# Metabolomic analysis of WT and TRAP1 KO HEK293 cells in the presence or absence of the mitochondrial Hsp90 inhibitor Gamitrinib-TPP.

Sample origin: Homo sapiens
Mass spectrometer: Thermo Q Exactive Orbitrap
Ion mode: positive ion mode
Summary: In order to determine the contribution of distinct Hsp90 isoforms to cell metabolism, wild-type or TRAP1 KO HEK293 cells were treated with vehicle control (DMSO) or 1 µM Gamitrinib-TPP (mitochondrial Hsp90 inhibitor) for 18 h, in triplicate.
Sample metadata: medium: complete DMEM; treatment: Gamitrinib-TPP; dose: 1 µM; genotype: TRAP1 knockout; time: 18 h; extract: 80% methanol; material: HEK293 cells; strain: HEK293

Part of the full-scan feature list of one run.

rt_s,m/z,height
889,519.029,2.3e4
889,541.982,1.8e4
889,241.155,1.5e4
889,97.026,1.4e4
889,621.949,1.4e4
889,97.028,1.4e4
890,547.972,1.0e5
890,523.971,6.5e4
890,277.032,6.1e4
890,566.924,3.7e4
890,524.956,3.4e4
890,294.058,3.1e4
890,563.949,3.1e4
890,544.914,3.0e4
890,599.979,2.1e4
890,604.922,1.9e4
890,641.935,1.4e4
891,528.940,2.1e5
891,588.906,2.7e4
891,668.873,1.4e4
893,564.998,2.3e4
893,356.076,2.0e4
893,338.030,1.9e4
894,182.081,4.1e4
894,162.113,3.4e4
894,146.118,1.8e4
894,569.953,1.4e4
895,439.156,5.5e4
895,550.922,3.3e4
895,272.150,1.3e4
897,114.095,1.3e4
902,440.824,2.3e4
903,565.940,1.6e4
903,191.139,1.3e4
904,243.158,5.7e4
904,310.009,2.9e4
904,546.987,2.2e4
904,543.958,2.0e4
904,365.049,1.8e4
904,522.988,1.7e4
904,314.964,1.3e4
906,425.140,1.4e5
907,505.975,1.7e5
907,447.122,2.8e4
907,603.937,1.3e4
908,527.957,5.4e4
908,501.018,2.3e4
908,625.933,1.6e4
908,297.057,1.5e4
908,521.948,1.3e4
910,549.939,1.6e4
911,380.859,5.5e4
911,454.934,1.3e4
911,153.077,1.3e4
912,236.998,1.9e5
912,316.051,3.0e4
912,356.957,2.9e4
912,170.154,1.3e4
914,252.972,2.9e4
914,258.980,2.0e4
915,411.124,4.9e4
915,334.975,1.6e4
916,341.003,3.3e4
916,433.106,2.0e4
916,420.938,1.6e4
916,398.956,1.5e4
918,215.016,9.2e4
918,112.051,7.7e4
918,223.083,5.4e4
918,360.858,2.1e4
918,398.840,1.3e4
919,306.075,3.0e4
919,256.899,1.4e4
920,322.873,3.7e4
920,500.819,1.3e4
920,586.780,1.3e4
922,384.967,3.3e4
922,360.884,2.2e4
922,420.851,2.0e4
922,114.095,1.4e4
923,115.087,8.5e4
927,278.881,4.4e4
927,117.074,1.7e4
927,406.854,1.4e4
928,189.135,3.6e4
929,183.975,2.1e5
929,262.907,2.1e5
929,478.837,1.6e4
929,412.896,1.4e4
931,341.918,2.4e4
931,163.108,1.6e4
931,440.838,1.6e4
932,161.128,1.9e5
932,300.892,1.1e5
932,382.866,3.3e4
932,316.866,2.5e4
933,340.884,7.7e4
933,446.084,2.8e4
933,426.847,1.4e4
933,174.160,1.3e4
935,263.087,1.3e4
936,184.108,1.3e4
937,424.102,1.0e5
937,328.075,8.3e4
937,306.093,7.3e4
937,482.841,1.3e4
939,214.984,1.3e4
940,158.922,1.0e5
940,418.862,1.9e4
940,460.842,1.5e4
940,145.134,1.3e4
941,506.814,2.1e4
941,157.122,1.3e4
943,404.865,4.1e4
943,284.889,2.9e4
943,362.985,2.8e4
943,322.993,1.6e4
944,358.030,3.5e4
944,500.820,1.2e4
949,585.960,1.3e4
950,545.980,1.7e5
950,567.962,7.1e4
950,563.978,4.5e4
950,581.005,2.1e4
950,605.946,1.5e4
950,665.933,1.3e4
952,541.024,3.5e4
952,250.051,1.3e4
953,589.944,1.9e4
953,356.858,1.6e4
953,562.994,1.6e4
953,487.213,1.5e4
953,643.944,1.3e4
954,261.952,5.2e4
954,260.011,1.3e4
954,164.071,1.3e4
956,246.181,2.7e4
956,106.046,2.2e4
956,152.057,2.1e4
956,274.274,1.3e4
957,199.949,1.4e4
957,561.953,1.3e4
958,122.060,1.3e4
960,458.848,1.5e4
960,297.916,1.4e4
962,326.888,3.4e4
965,366.881,2.3e4
966,604.027,1.3e4
968,598.068,1.2e5
968,625.005,3.6e4
968,422.036,3.2e4
969,272.020,3.0e4
970,603.023,6.0e4
970,147.104,1.7e4
972,405.009,4.0e4
972,581.041,1.5e4
972,206.027,1.3e4
974,114.096,1.5e4
974,191.164,1.4e4
976,250.038,1.3e5
976,147.107,3.2e4
976,294.001,1.9e4
976,274.201,1.3e4
977,114.088,1.3e4
978,147.107,4.9e4
979,113.046,2.2e4
979,172.153,2.0e4
979,159.076,1.4e4
979,135.055,1.4e4
981,144.102,3.0e4
981,430.995,1.5e4
981,504.982,1.3e4
982,170.098,2.3e4
982,207.051,1.9e4
982,409.012,1.8e4
982,222.112,1.5e4
985,146.165,1.2e5
985,148.110,8.5e4
985,327.080,3.0e4
985,367.031,2.6e4
985,359.164,2.4e4
985,481.016,1.9e4
985,278.910,1.6e4
985,127.075,1.5e4
986,129.102,1.8e5
986,345.049,3.7e4
986,425.015,3.5e4
986,446.997,2.7e4
986,389.013,2.2e4
986,358.200,2.1e4
987,84.081,1.8e5
987,102.091,9.0e4
987,267.072,4.2e4
987,99.092,1.9e4
987,147.122,1.6e4
989,311.035,6.7e4
989,231.069,2.9e4
990,289.053,9.2e4
990,147.108,5.6e4
990,387.030,4.2e4
